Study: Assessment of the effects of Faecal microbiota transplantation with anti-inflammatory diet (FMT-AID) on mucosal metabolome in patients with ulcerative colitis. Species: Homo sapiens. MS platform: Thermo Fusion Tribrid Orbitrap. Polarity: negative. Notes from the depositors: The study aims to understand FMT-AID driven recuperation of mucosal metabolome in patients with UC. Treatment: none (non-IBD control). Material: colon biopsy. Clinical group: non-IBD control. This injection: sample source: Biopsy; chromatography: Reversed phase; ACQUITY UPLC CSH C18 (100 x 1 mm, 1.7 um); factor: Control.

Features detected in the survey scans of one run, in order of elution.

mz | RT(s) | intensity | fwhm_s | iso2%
508.877 | 459 | 2.4e4 | 160 | -
306.938 | 459 | 1.3e4 | 106 | -
174.960 | 459 | 9.9e3 | 14 | -
362.941 | 459 | 8.1e3 | 64 | -
203.087 | 459 | 6.6e3 | 51 | -
146.025 | 459 | 6.6e3 | 16 | -
275.114 | 459 | 6.6e3 | 7 | -
172.061 | 459 | 6.4e3 | 28 | -
177.903 | 459 | 6.3e3 | 36 | -
317.951 | 459 | 5.5e3 | 12 | -
283.119 | 461 | 7.8e4 | 16 | -
152.978 | 461 | 4.1e4 | 295 | -
90.993 | 461 | 3.5e4 | 25 | -
364.125 | 461 | 3.2e4 | 192 | -
178.949 | 461 | 3.0e4 | 323 | -
674.373 | 461 | 2.7e4 | 7 | -
228.994 | 461 | 1.3e4 | 46 | -
206.082 | 461 | 9.9e3 | 20 | -
292.987 | 461 | 8.9e3 | 98 | -
354.957 | 461 | 7.6e3 | 43 | -
477.630 | 461 | 6.4e3 | 25 | -
134.922 | 461 | 5.5e3 | 9 | -
403.879 | 461 | 5.4e3 | 23 | -
91.013 | 462 | 4.6e4 | 9 | -
157.051 | 462 | 2.7e4 | 442 | -
182.989 | 462 | 2.6e4 | 48 | -
202.961 | 462 | 8.7e3 | 146 | -
174.982 | 462 | 8.0e3 | 28 | -
379.922 | 462 | 7.6e3 | 128 | -
515.271 | 462 | 7.4e3 | 7 | -
357.089 | 462 | 7.0e3 | 16 | -
257.919 | 462 | 6.9e3 | 57 | -
247.082 | 464 | 3.1e4 | 9 | -
247.023 | 464 | 1.6e4 | 9 | -
348.193 | 464 | 1.5e4 | 7 | -
246.968 | 464 | 1.1e4 | 114 | -
142.975 | 464 | 5.6e3 | 9 | -
144.045 | 466 | 4.9e4 | 16 | -
146.923 | 466 | 4.1e4 | 28 | -
284.079 | 466 | 2.5e4 | 11 | -
135.045 | 466 | 1.6e4 | 82 | -
181.014 | 466 | 8.3e3 | 52 | -
208.054 | 466 | 7.3e3 | 122 | -
195.064 | 468 | 3.6e4 | 9 | -
270.096 | 468 | 2.8e4 | 7 | -
164.035 | 468 | 1.5e4 | 41 | -
91.007 | 468 | 1.5e4 | 20 | -
345.119 | 468 | 1.3e4 | 7 | -
189.077 | 468 | 1.2e4 | 14 | -
243.124 | 468 | 7.4e3 | 14 | -
160.040 | 468 | 6.5e3 | 11 | -
163.040 | 469 | 3.4e4 | 179 | -
724.326 | 469 | 3.3e4 | 7 | -
243.033 | 469 | 2.6e4 | 94 | -
449.204 | 469 | 2.1e4 | 7 | -
196.025 | 469 | 1.4e4 | 11 | -
169.051 | 469 | 9.8e3 | 163 | -
130.929 | 469 | 9.3e3 | 20 | -
245.103 | 469 | 8.0e3 | 37 | -
320.953 | 469 | 6.8e3 | 23 | -
347.135 | 469 | 6.6e3 | 7 | -
95.025 | 469 | 6.5e3 | 12 | -
230.956 | 471 | 6.3e4 | 288 | -
91.013 | 471 | 3.5e4 | 16 | -
334.187 | 471 | 2.1e4 | 7 | -
157.087 | 471 | 1.8e4 | 64 | -
180.016 | 471 | 1.3e4 | 121 | -
340.188 | 471 | 1.3e4 | 7 | -
330.921 | 471 | 7.6e3 | 57 | -
234.912 | 471 | 7.5e3 | 28 | -
299.259 | 471 | 6.0e3 | 32 | -
153.056 | 471 | 5.7e3 | 32 | -
305.918 | 471 | 5.1e3 | 12 | -
247.065 | 471 | 4.8e3 | 16 | -
241.108 | 473 | 2.9e4 | 12 | -
520.910 | 473 | 9.4e3 | 156 | -
345.156 | 473 | 9.1e3 | 9 | -
424.155 | 473 | 8.7e3 | 9 | -
442.894 | 473 | 8.1e3 | 32 | -
146.983 | 473 | 7.0e3 | 50 | -
333.938 | 473 | 6.6e3 | 90 | -
437.849 | 473 | 6.3e3 | 14 | -
443.288 | 475 | 1.9e4 | 7 | -
275.104 | 475 | 1.3e4 | 7 | -
271.155 | 475 | 1.1e4 | 7 | -
236.930 | 475 | 9.3e3 | 32 | -
324.882 | 475 | 8.2e3 | 80 | -
306.077 | 475 | 6.6e3 | 16 | -
173.995 | 475 | 6.5e3 | 21 | -
266.053 | 475 | 6.5e3 | 18 | -
176.035 | 475 | 5.8e3 | 9 | -
351.905 | 477 | 7.9e3 | 53 | -
328.890 | 477 | 7.6e3 | 46 | -
100.004 | 477 | 6.9e3 | 21 | -
241.012 | 477 | 6.5e3 | 16 | -
232.935 | 477 | 5.8e3 | 23 | -
166.994 | 477 | 5.5e3 | 30 | -
304.080 | 478 | 1.9e4 | 9 | -
141.056 | 478 | 1.1e4 | 458 | -
299.924 | 478 | 9.6e3 | 158 | -
393.109 | 478 | 9.2e3 | 23 | -
248.078 | 478 | 7.5e3 | 30 | -
181.992 | 478 | 7.2e3 | 9 | -
242.976 | 478 | 6.8e3 | 30 | -
178.051 | 478 | 5.6e3 | 12 | -
90.994 | 480 | 3.8e4 | 28 | -
175.098 | 480 | 1.4e4 | 23 | -
271.929 | 480 | 1.1e4 | 227 | -
261.036 | 480 | 9.0e3 | 7 | -
168.030 | 482 | 3.4e4 | 20 | -
239.054 | 482 | 2.1e4 | 12 | -
269.103 | 482 | 2.1e4 | 14 | -
280.938 | 482 | 2.0e4 | 122 | -
319.176 | 482 | 1.6e4 | 7 | -
254.939 | 482 | 1.0e4 | 98 | -
231.124 | 482 | 7.6e3 | 12 | -
236.026 | 482 | 6.8e3 | 27 | -
151.040 | 484 | 7.3e4 | 27 | -
227.093 | 484 | 4.8e4 | 12 | -
174.960 | 484 | 9.6e3 | 52 | -
268.955 | 484 | 7.5e3 | 23 | -
116.942 | 484 | 6.8e3 | 23 | -
115.934 | 484 | 5.7e3 | 14 | -
313.047 | 484 | 5.2e3 | 30 | -
217.108 | 485 | 3.4e4 | 9 | -
582.881 | 485 | 1.3e4 | 153 | -
245.151 | 485 | 1.3e4 | 7 | -
229.108 | 485 | 1.0e4 | 52 | -
192.993 | 485 | 8.7e3 | 50 | -
237.062 | 485 | 8.1e3 | 36 | -
255.233 | 485 | 6.3e3 | 30 | -
240.081 | 485 | 6.2e3 | 18 | -
259.119 | 485 | 6.1e3 | 11 | -
180.067 | 485 | 5.9e3 | 18 | -
154.933 | 485 | 5.4e3 | 14 | -
118.927 | 487 | 3.3e4 | 71 | -
385.162 | 487 | 2.2e4 | 12 | -
237.077 | 487 | 1.3e4 | 14 | -
243.030 | 487 | 1.2e4 | 9 | -
179.071 | 487 | 1.0e4 | 48 | -
270.971 | 487 | 7.7e3 | 69 | -
137.036 | 487 | 6.3e3 | 27 | -
184.950 | 487 | 6.2e3 | 12 | -
174.982 | 487 | 5.7e3 | 14 | -
360.130 | 489 | 3.8e4 | 11 | -
91.013 | 489 | 3.8e4 | 5 | -
266.036 | 489 | 2.9e4 | 96 | -
200.093 | 489 | 1.3e4 | 437 | -
222.950 | 489 | 9.6e3 | 27 | -
266.919 | 489 | 7.3e3 | 14 | -
392.870 | 489 | 7.0e3 | 18 | -
306.077 | 489 | 7.0e3 | 7 | -
251.031 | 489 | 6.8e3 | 27 | -
100.945 | 489 | 5.5e3 | 14 | -
130.961 | 489 | 5.3e3 | 14 | -
173.082 | 491 | 9.5e4 | 12 | -
381.116 | 491 | 2.6e4 | 7 | -
387.166 | 491 | 2.4e4 | 9 | -
198.041 | 491 | 1.5e4 | 18 | -
213.056 | 491 | 1.4e4 | 9 | -
202.072 | 491 | 8.3e3 | 165 | -
134.922 | 491 | 7.3e3 | 30 | -
436.877 | 491 | 7.0e3 | 121 | -
327.859 | 491 | 6.2e3 | 20 | -
163.061 | 491 | 6.2e3 | 16 | -
435.252 | 491 | 5.4e3 | 20 | -
373.141 | 493 | 2.0e4 | 7 | -
395.909 | 493 | 8.2e3 | 41 | -
90.773 | 493 | 8.2e3 | 16 | -
185.911 | 493 | 7.3e3 | 85 | -
569.367 | 494 | 4.9e4 | 7 | -
207.030 | 494 | 2.3e4 | 18 | -
317.114 | 494 | 1.7e4 | 21 | -
183.005 | 494 | 1.2e4 | 20 | -
177.056 | 494 | 9.7e3 | 55 | -
195.066 | 494 | 8.4e3 | 23 | -
181.051 | 494 | 6.3e3 | 50 | -
195.030 | 494 | 6.1e3 | 23 | -
258.171 | 496 | 7.6e3 | 16 | -
166.014 | 496 | 7.1e3 | 21 | -
149.061 | 498 | 7.8e4 | 9 | -
390.996 | 498 | 7.4e4 | 9 | -
397.013 | 498 | 6.1e4 | 9 | -
251.009 | 498 | 5.2e4 | 9 | -
121.066 | 498 | 4.6e4 | 9 | -
289.039 | 498 | 4.6e4 | 9 | -
292.976 | 498 | 4.4e4 | 9 | -
458.984 | 498 | 3.8e4 | 11 | -
340.982 | 498 | 3.4e4 | 9 | -
321.979 | 498 | 2.9e4 | 7 | -
465.001 | 498 | 2.4e4 | 9 | -
526.971 | 498 | 2.2e4 | 11 | -
305.065 | 498 | 1.7e4 | 12 | -
370.000 | 498 | 1.7e4 | 7 | -
338.981 | 498 | 1.6e4 | 7 | -
301.072 | 498 | 1.5e4 | 11 | -
189.113 | 498 | 1.1e4 | 44 | -
353.065 | 498 | 1.1e4 | 11 | -
594.959 | 498 | 9.8e3 | 12 | -
229.012 | 498 | 7.5e3 | 16 | -
91.013 | 500 | 3.3e4 | 34 | -
193.046 | 500 | 2.5e4 | 9 | -
193.022 | 500 | 2.3e4 | 11 | -
375.178 | 500 | 1.6e4 | 7 | -
231.124 | 500 | 1.6e4 | 12 | -
319.130 | 500 | 1.4e4 | 11 | -
197.082 | 501 | 1.8e4 | 21 | -
246.062 | 501 | 9.1e3 | 34 | -
222.002 | 503 | 3.8e4 | 20 | -
277.067 | 503 | 3.1e4 | 7 | -
355.104 | 503 | 2.9e4 | 18 | -
205.012 | 503 | 2.7e4 | 23 | -
271.050 | 503 | 2.6e4 | 7 | -
237.113 | 503 | 2.1e4 | 9 | -
125.097 | 503 | 1.7e4 | 7 | -
339.038 | 503 | 1.4e4 | 7 | -
203.995 | 503 | 9.4e3 | 59 | -
150.002 | 503 | 9.3e3 | 9 | -
330.921 | 503 | 6.2e3 | 12 | -
93.034 | 505 | 1.9e4 | 18 | -
191.035 | 505 | 1.6e4 | 9 | -
407.007 | 505 | 8.2e3 | 71 | -
232.561 | 507 | 3.8e4 | 101 | -
381.107 | 507 | 3.7e4 | 7 | -
243.124 | 507 | 3.5e4 | 11 | -
213.074 | 507 | 1.8e4 | 9 | -
317.151 | 507 | 1.2e4 | 20 | -
365.182 | 507 | 9.6e3 | 9 | -
132.049 | 507 | 9.6e3 | 115 | -
196.011 | 507 | 8.3e3 | 39 | -
167.108 | 507 | 6.4e3 | 14 | -
171.103 | 509 | 9.1e4 | 11 | -
172.991 | 509 | 9.1e4 | 98 | -
127.076 | 509 | 2.9e4 | 12 | -
211.098 | 509 | 2.9e4 | 14 | -
289.130 | 509 | 1.5e4 | 9 | -
814.385 | 509 | 1.3e4 | 7 | -
203.129 | 509 | 1.2e4 | 12 | -
253.108 | 509 | 1.1e4 | 28 | -
255.124 | 509 | 1.0e4 | 37 | -
295.119 | 509 | 9.5e3 | 16 | -
222.950 | 509 | 9.5e3 | 43 | -
112.972 | 509 | 8.7e3 | 53 | -
241.073 | 509 | 7.9e3 | 9 | -
196.922 | 509 | 7.2e3 | 12 | -
267.044 | 510 | 3.9e4 | 94 | -
182.075 | 510 | 1.4e4 | 390 | -
245.140 | 510 | 1.2e4 | 14 | -
469.210 | 510 | 1.2e4 | 7 | -
233.001 | 510 | 6.6e3 | 11 | -
171.012 | 512 | 2.8e4 | 98 | -
162.056 | 512 | 2.7e4 | 9 | -
173.538 | 512 | 2.1e4 | 62 | -
199.007 | 512 | 1.2e4 | 217 | -
266.053 | 512 | 8.6e3 | 52 | -
271.228 | 512 | 8.1e3 | 34 | -
185.911 | 512 | 6.9e3 | 9 | -
113.061 | 512 | 6.5e3 | 27 | -
162.020 | 512 | 6.2e3 | 18 | -
286.095 | 514 | 7.5e4 | 9 | -
185.082 | 514 | 3.5e4 | 52 | -
289.166 | 514 | 2.7e4 | 7 | -
267.124 | 514 | 2.2e4 | 9 | -
91.012 | 514 | 2.1e4 | 11 | -
772.338 | 514 | 2.0e4 | 18 | -
194.906 | 514 | 1.7e4 | 124 | -
467.169 | 514 | 1.5e4 | 7 | -
225.113 | 514 | 1.4e4 | 50 | -
456.861 | 514 | 8.1e3 | 34 | -
446.906 | 516 | 5.5e4 | 44 | -
514.894 | 516 | 3.0e4 | 44 | -
322.887 | 516 | 2.0e4 | 190 | -
576.864 | 516 | 1.7e4 | 32 | -
390.874 | 516 | 1.6e4 | 46 | -
260.902 | 516 | 1.6e4 | 52 | -
155.071 | 516 | 1.5e4 | 41 | -
218.963 | 516 | 1.0e4 | 126 | -
116.931 | 516 | 9.0e3 | 43 | -
414.890 | 516 | 8.5e3 | 25 | -
360.239 | 516 | 7.9e3 | 7 | -
265.951 | 516 | 6.9e3 | 18 | -
268.869 | 516 | 6.7e3 | 16 | -
160.070 | 516 | 6.7e3 | 11 | -
385.223 | 516 | 6.2e3 | 7 | -
199.098 | 517 | 2.8e4 | 53 | -
326.904 | 517 | 2.5e4 | 53 | -
166.999 | 517 | 2.1e4 | 154 | -
458.862 | 517 | 1.6e4 | 41 | -
349.003 | 517 | 1.3e4 | 60 | -
207.066 | 517 | 1.1e4 | 28 | -
420.907 | 517 | 1.1e4 | 34 | -
273.135 | 517 | 1.0e4 | 20 | -
154.996 | 517 | 8.1e3 | 27 | -
200.986 | 517 | 8.0e3 | 138 | -
130.059 | 517 | 7.7e3 | 14 | -
354.957 | 517 | 7.4e3 | 16 | -
504.865 | 517 | 7.2e3 | 11 | -
118.041 | 517 | 6.0e3 | 23 | -
202.997 | 519 | 7.2e4 | 99 | -
104.954 | 519 | 2.7e4 | 300 | -
508.877 | 519 | 2.4e4 | 44 | -
301.120 | 519 | 1.9e4 | 11 | -
368.890 | 519 | 1.6e4 | 39 | -
330.899 | 519 | 1.5e4 | 48 | -
172.958 | 519 | 1.4e4 | 89 | -
319.166 | 519 | 1.2e4 | 18 | -
153.003 | 519 | 9.3e3 | 115 | -
121.944 | 519 | 9.0e3 | 32 | -
139.040 | 519 | 8.8e3 | 46 | -
289.934 | 519 | 7.9e3 | 41 | -
153.056 | 519 | 7.3e3 | 21 | -
488.894 | 519 | 7.2e3 | 18 | -
197.963 | 519 | 6.8e3 | 20 | -
252.904 | 519 | 6.6e3 | 37 | -
152.035 | 521 | 6.3e4 | 16 | -
198.932 | 521 | 3.2e4 | 53 | -
452.923 | 521 | 2.8e4 | 44 | -
238.932 | 521 | 2.3e4 | 46 | -
387.008 | 521 | 2.1e4 | 7 | -
266.018 | 521 | 1.7e4 | 91 | -
472.954 | 521 | 1.6e4 | 7 | -
582.881 | 521 | 1.4e4 | 37 | -
160.977 | 521 | 1.3e4 | 241 | -
241.108 | 521 | 1.3e4 | 16 | -
171.947 | 521 | 1.2e4 | 151 | -
177.903 | 521 | 1.2e4 | 55 | -
249.964 | 521 | 1.1e4 | 46 | -
142.929 | 521 | 1.0e4 | 435 | -
170.944 | 521 | 8.1e3 | 16 | -
298.984 | 521 | 7.2e3 | 16 | -
234.912 | 521 | 7.0e3 | 32 | -
116.914 | 521 | 6.8e3 | 28 | -
159.103 | 523 | 7.3e4 | 9 | -
178.051 | 523 | 4.7e4 | 11 | -
362.219 | 523 | 3.3e4 | 7 | -
329.115 | 523 | 1.5e4 | 12 | -
349.907 | 523 | 1.5e4 | 140 | -
407.208 | 523 | 1.2e4 | 9 | -
328.890 | 523 | 1.2e4 | 44 | -
345.156 | 523 | 1.2e4 | 11 | -
229.145 | 523 | 9.5e3 | 32 | -
379.922 | 523 | 9.1e3 | 32 | -
207.012 | 523 | 9.0e3 | 37 | -
240.929 | 523 | 8.6e3 | 34 | -
181.087 | 523 | 8.2e3 | 37 | -
526.849 | 523 | 8.1e3 | 36 | -
134.922 | 523 | 8.0e3 | 18 | -
134.061 | 523 | 7.2e3 | 11 | -
392.870 | 523 | 7.0e3 | 14 | -
115.907 | 523 | 6.6e3 | 39 | -
254.917 | 523 | 6.2e3 | 16 | -
246.075 | 525 | 3.9e4 | 68 | -
306.919 | 525 | 2.1e4 | 37 | -
259.934 | 525 | 1.4e4 | 48 | -
187.040 | 525 | 1.3e4 | 11 | -
374.907 | 525 | 1.3e4 | 39 | -
223.028 | 525 | 1.1e4 | 12 | -
231.553 | 525 | 1.0e4 | 37 | -
207.968 | 525 | 9.3e3 | 135 | -
213.964 | 525 | 9.2e3 | 66 | -
167.071 | 525 | 9.0e3 | 66 | -
254.073 | 525 | 8.9e3 | 39 | -
389.182 | 525 | 7.0e3 | 9 | -
299.919 | 526 | 1.7e4 | 53 | -
300.902 | 526 | 1.6e4 | 50 | -
520.910 | 526 | 1.5e4 | 39 | -
169.014 | 526 | 1.3e4 | 135 | -
251.031 | 526 | 9.8e3 | 21 | -
100.926 | 526 | 9.4e3 | 158 | -
388.874 | 526 | 9.2e3 | 41 | -
239.093 | 526 | 9.1e3 | 34 | -
644.852 | 526 | 8.5e3 | 18 | -
100.945 | 526 | 8.0e3 | 25 | -
308.916 | 526 | 7.5e3 | 18 | -
462.879 | 526 | 7.1e3 | 27 | -
422.182 | 528 | 8.3e4 | 5 | -
491.138 | 528 | 7.2e4 | 7 | -
328.904 | 528 | 3.5e4 | 52 | -
294.954 | 528 | 2.2e4 | 114 | -
233.057 | 528 | 1.8e4 | 82 | -
224.062 | 528 | 1.6e4 | 91 | -
285.041 | 528 | 1.5e4 | 7 | -
253.919 | 528 | 1.4e4 | 176 | -
258.021 | 528 | 1.4e4 | 87 | -
320.886 | 528 | 1.3e4 | 91 | -
257.140 | 528 | 1.1e4 | 64 | -
289.156 | 528 | 1.0e4 | 7 | -
246.937 | 528 | 9.7e3 | 282 | -
267.546 | 528 | 9.6e3 | 87 | -
288.937 | 528 | 9.3e3 | 60 | -
334.907 | 528 | 9.3e3 | 32 | -
362.941 | 528 | 9.3e3 | 34 | -
156.030 | 528 | 7.2e3 | 14 | -
231.052 | 530 | 3.6e4 | 85 | -
189.932 | 530 | 2.6e4 | 254 | -
257.049 | 530 | 2.4e4 | 62 | -
223.096 | 530 | 2.0e4 | 14 | -
90.996 | 530 | 1.3e4 | 30 | -
259.155 | 530 | 9.7e3 | 14 | -
248.073 | 530 | 9.6e3 | 73 | -
